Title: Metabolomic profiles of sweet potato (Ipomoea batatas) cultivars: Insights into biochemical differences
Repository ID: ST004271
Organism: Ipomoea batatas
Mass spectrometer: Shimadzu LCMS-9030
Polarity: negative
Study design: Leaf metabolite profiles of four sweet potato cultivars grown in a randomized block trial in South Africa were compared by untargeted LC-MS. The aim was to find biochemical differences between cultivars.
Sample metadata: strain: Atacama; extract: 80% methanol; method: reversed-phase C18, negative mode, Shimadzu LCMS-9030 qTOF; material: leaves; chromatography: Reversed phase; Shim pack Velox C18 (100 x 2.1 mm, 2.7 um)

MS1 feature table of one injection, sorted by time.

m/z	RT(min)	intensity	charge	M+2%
724.9475	6.23	1.7e3	2	-
714.4446	6.23	1.7e3	3	-
714.9884	6.23	1.5e3	-	-
716.2326	6.23	1.5e3	-	-
717.8420	6.23	1.5e3	-	-
713.9488	6.23	1.4e3	3	-
718.7898	6.23	1.4e3	-	-
715.9698	6.23	1.2e3	3	-
714.0718	6.23	1.2e3	3	-
726.0376	6.23	1.1e3	1	51
719.1853	6.23	1.1e3	-	-
726.4092	6.23	1.1e3	3	-
726.6100	6.23	1.1e3	2	-
720.6855	6.23	1.1e3	-	-
722.6218	6.23	4.2e3	-	-
718.2351	6.23	3.0e3	-	-
721.0372	6.23	1.9e3	-	-
718.8771	6.23	1.6e3	-	-
676.4555	6.23	1.5e3	-	-
277.1518	6.23	1.5e3	-	-
716.9977	6.23	1.4e3	-	-
716.3938	6.23	1.4e3	2	-
677.2501	6.23	1.2e3	-	-
714.4736	6.23	1.2e3	-	-
677.2894	6.23	1.1e3	-	-
722.7476	6.24	4.2e3	2	-
787.3501	6.24	3.9e3	-	-
277.2173	6.24	2.9e3	-	-
724.4861	6.24	2.4e3	-	-
723.5685	6.24	2.0e3	3	-
712.9260	6.24	1.7e3	2	-
717.2477	6.24	1.6e3	-	-
713.0908	6.24	1.6e3	3	-
720.8325	6.24	1.6e3	-	-
716.1606	6.24	1.5e3	-	-
676.4440	6.24	1.5e3	2	-
677.0758	6.24	1.4e3	-	-
718.9927	6.24	1.3e3	-	-
679.3722	6.24	1.2e3	-	-
711.8882	6.24	1.2e3	-	-
725.5725	6.24	1.1e3	-	-
726.1550	6.24	1.1e3	2	-
723.5347	6.24	2.2e3	2	-
721.0895	6.24	1.9e3	-	-
717.7713	6.24	1.9e3	-	-
717.9154	6.24	1.7e3	-	-
723.9417	6.24	1.6e3	-	-
715.7537	6.24	1.6e3	-	-
716.4598	6.24	1.4e3	-	-
676.1382	6.24	1.3e3	-	-
712.9611	6.24	1.3e3	-	-
725.2878	6.24	1.2e3	-	-
717.5465	6.24	1.1e3	-	-
725.1997	6.24	1.1e3	2	-
726.1498	6.24	1.1e3	2	-
724.2951	6.24	4.4e3	-	-
723.8325	6.24	4.0e3	3	-
715.4485	6.24	2.3e3	2	-
676.2665	6.24	2.2e3	-	-
724.8662	6.24	1.8e3	-	-
724.1319	6.24	1.5e3	-	-
715.0649	6.24	1.5e3	-	-
724.7711	6.24	1.4e3	2	-
676.5410	6.24	1.3e3	-	-
724.6502	6.24	1.3e3	-	-
713.7842	6.24	1.1e3	3	-
716.4140	6.24	1.1e3	-	-
723.6564	6.25	3.6e3	2	-
397.0457	6.25	2.9e3	-	-
725.1273	6.25	2.2e3	-	-
715.7634	6.25	1.9e3	2	-
715.6191	6.25	1.8e3	3	-
718.3868	6.25	1.4e3	-	-
714.8136	6.25	1.3e3	3	-
720.9908	6.25	1.2e3	-	-
677.0047	6.25	1.1e3	-	-
724.4526	6.25	3.9e3	-	-
716.3433	6.25	3.4e3	-	-
721.6721	6.25	3.3e3	-	-
677.1585	6.25	1.9e3	-	-
743.3465	6.25	1.8e3	-	-
718.1825	6.25	1.8e3	2	-
724.0018	6.25	1.7e3	-	-
717.3370	6.25	1.5e3	-	-
718.6442	6.25	1.4e3	-	-
676.1950	6.25	1.3e3	-	-
713.7457	6.25	1.3e3	2	-
766.3948	6.25	1.2e3	-	-
717.9874	6.25	1.1e3	2	-
723.7493	6.26	4.5e3	-	-
724.2016	6.26	2.8e3	3	-
759.3491	6.26	1.8e3	-	-
461.1521	6.26	1.6e3	-	-
277.1562	6.26	1.5e3	-	-
718.5417	6.26	1.4e3	-	-
724.7375	6.26	1.2e3	2	-
723.4416	6.26	3.5e3	-	-
717.8772	6.26	2.1e3	-	-
717.8091	6.26	1.8e3	-	-
713.0604	6.26	1.7e3	-	-
718.7145	6.26	1.4e3	-	-
677.2107	6.26	1.1e3	-	-
397.0552	6.26	1.9e3	-	-
725.1079	6.26	1.7e3	2	-
717.0175	6.26	1.5e3	2	-
717.9402	6.26	1.5e3	3	-
712.1081	6.26	1.4e3	-	-
676.4700	6.26	1.3e3	-	-
715.6107	6.26	1.3e3	-	-
921.3587	6.26	1.2e3	-	-
717.5859	6.26	1.2e3	-	-
724.6111	6.26	1.1e3	-	-
720.1080	6.26	1.1e3	-	-
726.2852	6.26	1.1e3	-	-
716.7265	6.27	2.3e3	-	-
675.1644	6.27	1.3e3	1	-
725.0722	6.27	1.3e3	-	-
724.5216	6.27	2.6e3	-	-
724.9869	6.27	2.4e3	-	-
675.2814	6.27	2.3e3	-	-
713.2463	6.27	1.8e3	-	-
715.4791	6.27	1.6e3	-	-
717.1406	6.27	1.3e3	-	-
723.8742	6.28	3.3e3	-	-
677.0963	6.28	2.3e3	-	-
782.3267	6.28	1.3e3	-	-
676.3067	6.28	1.1e3	-	-
716.8626	6.28	1.6e3	-	-
713.1143	6.28	1.5e3	-	-
718.3735	6.28	1.4e3	-	-
715.1056	6.28	1.3e3	-	-
778.2891	6.28	1.1e3	-	-
724.4229	6.28	1.1e3	-	-
724.2383	6.28	4.3e3	-	-
716.2422	6.28	1.5e3	-	-
715.9723	6.28	1.3e3	-	-
719.0579	6.28	1.2e3	-	-
775.3433	6.29	3.5e3	1	-
527.2544	6.29	2.7e3	1	-
675.5289	6.29	2.0e3	-	-
712.0120	6.29	1.3e3	-	-
716.9374	6.29	1.1e3	-	-
713.2824	6.29	1.7e3	-	-
847.3133	6.29	1.5e3	-	-
717.9154	6.29	1.3e3	-	-
719.1235	6.29	1.1e3	-	-
839.3466	6.29	1.1e3	-	-
780.3283	6.30	2.9e3	-	-
724.2616	6.30	2.8e3	-	-
825.3302	6.30	1.8e3	1	-
716.6226	6.30	1.2e3	-	-
717.8535	6.30	1.1e3	-	-
711.2719	6.30	1.1e3	-	-
753.2197	6.30	2.0e3	-	-
712.4294	6.30	1.7e3	-	-
723.7629	6.30	1.1e3	-	-
712.1382	6.30	1.1e3	3	-
712.2142	6.30	1.1e3	-	-
711.9835	6.30	1.0e3	-	-
775.2854	6.30	3.3e3	1	-
781.3239	6.30	2.9e3	-	-
842.3296	6.30	1.5e3	1	-
971.4735	6.30	1.1e3	-	-
774.2791	6.31	3.0e3	-	-
545.2974	6.31	1.3e3	-	-
676.5200	6.31	1.3e3	-	-
675.5151	6.31	1.2e3	-	-
295.2278	6.31	1.2e3	-	-
709.3669	6.31	1.1e3	-	-
705.2289	6.31	2.1e3	-	-
547.2688	6.31	1.6e3	1	57
687.3377	6.31	1.6e3	-	-
717.9511	6.31	1.4e3	-	-
712.0426	6.31	1.3e3	-	-
715.2891	6.31	1.1e3	-	-
749.3598	6.31	1.1e3	-	-
805.3244	6.32	2.5e3	1	-
714.4758	6.32	1.3e3	-	-
718.6090	6.32	1.1e3	-	-
723.3218	6.32	3.6e3	-	-
539.2542	6.32	1.7e3	-	-
721.1982	6.32	1.6e3	-	-
715.2167	6.32	1.4e3	-	-
765.3561	6.32	1.2e3	-	-
718.3159	6.32	1.2e3	-	-
712.5541	6.32	1.1e3	-	-
717.7876	6.32	1.1e3	-	-
712.7903	6.32	1.1e3	3	-
788.3543	6.32	1.7e3	-	-
712.5061	6.32	1.4e3	-	-
715.7309	6.32	1.3e3	-	-
721.1467	6.32	1.3e3	-	-
794.2995	6.33	3.8e3	-	-
973.5219	6.33	3.6e3	1	-
675.2027	6.33	1.6e3	-	-
716.5165	6.33	1.6e3	-	-
718.0603	6.33	1.6e3	-	-
651.3617	6.33	1.2e3	-	-
277.1511	6.33	1.1e3	-	-
712.4915	6.33	1.1e3	-	-
